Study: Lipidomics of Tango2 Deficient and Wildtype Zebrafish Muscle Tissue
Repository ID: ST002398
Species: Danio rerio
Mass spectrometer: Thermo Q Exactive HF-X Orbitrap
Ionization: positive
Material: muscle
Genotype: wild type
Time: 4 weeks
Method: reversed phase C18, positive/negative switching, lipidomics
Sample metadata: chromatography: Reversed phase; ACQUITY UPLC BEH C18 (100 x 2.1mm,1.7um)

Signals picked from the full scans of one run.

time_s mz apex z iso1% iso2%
587 1522.1179 1.4e7 1 88 -
587 836.5429 1.4e7 - - -
587 776.5805 9.7e6 - - -
587 675.5349 7.3e6 - - -
587 1130.3160 6.7e6 - - -
587 779.5420 5.7e6 - - -
587 781.5928 5.0e6 - - -
587 575.5035 4.3e6 - - -
588 1512.1032 6.8e7 1 92 -
588 1476.1025 6.8e7 1 77 41
588 752.5231 5.9e7 1 41 -
588 1450.0871 3.5e7 1 79 40
588 611.5039 3.1e7 1 54 -
588 385.2739 3.0e7 1 26 -
588 754.5751 2.9e7 1 34 -
588 1424.0703 2.4e7 1 88 -
588 1532.1530 2.1e7 - - -
588 1462.0871 1.8e7 1 100 -
588 1484.1082 1.7e7 1 99 62
588 1475.1130 1.6e7 - - -
588 1596.0996 1.6e7 - - -
588 677.5501 1.3e7 - - -
588 748.5872 1.1e7 - - -
588 691.5758 9.9e6 - - -
588 678.5477 9.4e6 - - -
588 702.5447 6.3e6 - - -
588 242.2842 6.0e6 - - -
588 313.2738 5.1e6 - - -
589 1412.0709 8.9e7 1 79 31
589 826.5951 7.3e7 1 61 17
589 1472.1109 7.3e7 1 95 -
589 798.5966 5.1e7 1 45 -
589 1498.1258 5.0e7 1 93 80
589 765.5878 4.5e7 - - -
589 824.6174 3.5e7 1 45 -
589 1470.0543 3.1e7 1 85 -
589 1587.1602 1.8e7 - - -
589 430.3804 1.7e7 1 33 -
589 740.5596 1.5e7 1 40 -
589 734.5136 1.2e7 1 58 -
589 1570.0790 9.8e6 1 132 -
589 589.5190 9.2e6 1 54 -
589 1559.1676 8.6e6 - - -
589 1543.0491 7.3e6 - - -
589 693.5454 6.9e6 - - -
591 911.5648 5.6e7 1 57 23
591 1675.0824 5.2e7 1 96 61
591 928.5912 4.1e7 1 65 20
591 800.5793 3.7e7 1 57 15
591 1575.1551 2.9e7 - - -
591 1701.0970 2.8e7 1 106 59
591 690.5441 2.2e7 1 29 -
591 492.4779 1.4e7 - - -
591 1659.1773 7.4e6 1 87 -
591 1684.1895 7.2e6 1 106 -
592 1527.1217 6.5e7 - - -
592 1496.0699 6.2e7 1 86 -
592 1502.1168 6.1e7 1 86 -
592 1580.0653 5.6e7 1 103 59
592 1546.0854 4.4e7 1 97 -
592 1534.0853 1.3e7 1 105 -
592 354.2791 1.1e7 - - -
592 1560.1002 1.1e7 1 124 -
592 786.5023 6.3e6 - - -
592 236.2374 4.6e6 - - -
593 1572.1013 6.4e7 1 104 58
593 1522.0867 5.1e7 - - -
593 1584.0986 4.4e7 1 113 -
593 1598.1192 3.3e7 1 92 -
593 1409.1065 9.3e6 1 84 -
593 768.5486 5.6e6 - - -
594 861.6198 4.5e7 1 33 -
594 1610.1185 3.5e7 1 121 -
594 1473.1398 1.8e7 - - -
594 1055.2988 5.7e6 - - -
596 1485.1401 8.0e7 1 94 51
596 1654.1798 5.5e7 1 97 55
596 888.6112 2.5e7 1 55 -
596 1486.0340 7.4e6 - - -
596 1680.1951 5.9e6 1 99 -
596 1459.1240 5.3e6 - - -
597 1406.1451 8.2e7 1 94 39
597 848.6139 4.4e7 1 49 13
597 805.5929 2.8e7 - - -
597 685.5652 2.1e7 1 45 -
597 1509.1385 2.1e7 1 93 -
597 1625.1674 1.0e7 - - -
597 1448.1187 8.5e6 - - -
597 844.6179 8.4e6 - - -
597 736.5667 7.3e6 - - -
598 722.5120 9.5e7 1 47 12
598 748.5281 6.5e7 1 55 14
598 752.5232 5.9e7 1 52 21
598 698.5563 3.3e7 1 46 -
598 611.5042 3.3e7 1 45 -
598 842.5688 2.9e7 1 40 -
598 716.5588 2.8e7 1 53 -
598 769.5935 2.6e7 - - -
598 983.8764 2.3e7 1 63 32
598 1563.1627 2.2e7 - - -
598 1475.1327 2.2e7 - - -
598 1672.1923 2.1e7 1 129 66
598 1527.1503 1.9e7 - - -
598 826.5515 1.9e7 1 63 60
598 1660.1888 1.7e7 - - -
598 864.6095 1.6e7 1 57 -
598 778.5751 1.4e7 - - -
598 1634.1792 1.4e7 1 89 -
598 728.5245 1.3e7 1 67 -
598 587.5045 1.2e7 - - -
598 786.5312 1.1e7 1 50 -
598 581.4937 1.0e7 - - -
598 757.5871 7.7e6 - - -
598 963.9064 7.4e6 1 67 -
598 359.2582 7.4e6 - - -
598 518.4931 7.3e6 - - -
598 607.5092 7.1e6 - - -
598 1531.1406 6.4e6 - - -
598 264.2686 5.5e6 - - -
598 640.5371 5.4e6 - - -
598 226.1204 4.5e6 - - -
598 1648.1852 4.3e6 - - -
599 816.5545 7.5e7 1 53 17
599 1584.1622 6.2e7 1 77 -
599 1528.1333 5.8e7 1 88 -
599 1500.1431 3.9e7 1 94 -
599 675.5351 2.9e7 1 57 -
599 754.5753 2.4e7 - - -
599 816.5918 2.3e7 1 54 -
599 1574.1449 2.1e7 - - -
599 774.6006 1.6e7 - - -
599 1658.1828 1.5e7 - - -
599 1496.2131 1.3e7 1 124 53
599 1480.0767 7.9e6 1 113 -
599 858.5257 7.9e6 - - -
599 862.5605 7.1e6 - - -
599 1054.2968 5.1e6 - - -
599 665.5986 5.0e6 - - -
599 1558.1465 4.9e6 - - -
600 1548.1364 5.8e7 1 93 -
600 1636.1917 2.7e7 1 101 55
600 1672.0791 2.3e7 1 109 55
600 1506.0969 7.6e6 1 108 -
600 615.5357 7.2e6 - - -
600 589.4838 6.5e6 - - -
602 1595.1022 3.6e7 - - -
603 910.6323 1.7e7 1 65 -
603 1620.1136 1.2e7 1 126 -
604 1645.1219 3.6e7 1 96 52
604 1723.1029 2.4e7 1 117 65
604 654.5507 1.1e7 - - -
604 496.3403 8.1e6 - - -
605 887.5650 6.1e7 1 52 18
605 904.5914 4.9e7 1 53 17
605 1671.1416 1.8e7 - - -
605 1774.1242 1.6e7 1 88 -
605 341.3050 1.4e7 - - -
605 928.6437 1.3e7 1 59 -
605 909.5470 6.5e6 - - -
605 522.5978 6.1e6 - - -
607 1478.1186 7.9e7 1 89 51
607 780.5910 7.1e7 1 47 -
607 218.8306 1.6e7 - - -
607 886.6332 1.5e7 - - -
607 1627.0756 1.0e7 - - -
607 812.5414 4.5e6 - - -
608 599.5039 7.3e7 1 40 -
608 1536.1013 1.3e7 1 90 -
608 1498.0847 1.2e7 1 115 -
608 1665.0985 1.1e7 1 105 -
608 1653.0967 6.1e6 - - -
608 729.5257 4.2e6 - - -
609 577.5193 7.4e7 1 46 11
609 1538.1571 6.7e7 1 96 -
609 1512.1397 6.5e7 1 94 53
609 1588.1747 4.4e7 1 91 -
609 1611.1957 4.3e7 - - -
609 1524.1358 3.3e7 - - -
609 1598.1556 1.7e7 1 124 -
609 1603.0775 1.4e7 - - -
609 1695.2209 1.2e7 - - -
609 1686.2068 1.2e7 1 90 -
609 1577.0710 1.1e7 - - -
609 1548.0960 1.1e7 - - -
609 549.4877 1.0e7 1 34 -
609 1519.0484 9.7e6 - - -
609 1624.1824 9.5e6 - - -
609 1661.1974 8.9e6 1 94 -
609 690.5072 8.5e6 - - -
609 1602.0780 8.2e6 - - -
609 750.5901 7.4e6 - - -
609 1486.0881 6.4e6 - - -
609 843.5714 5.1e6 - - -
610 1626.1861 8.3e7 1 104 67
610 824.6108 6.6e7 1 44 -
610 682.5623 5.5e7 1 56 13
610 1614.1796 3.2e7 1 91 -
610 615.4987 2.6e7 1 51 -
610 1574.1188 2.2e7 - - -
610 520.5094 1.8e7 1 37 -
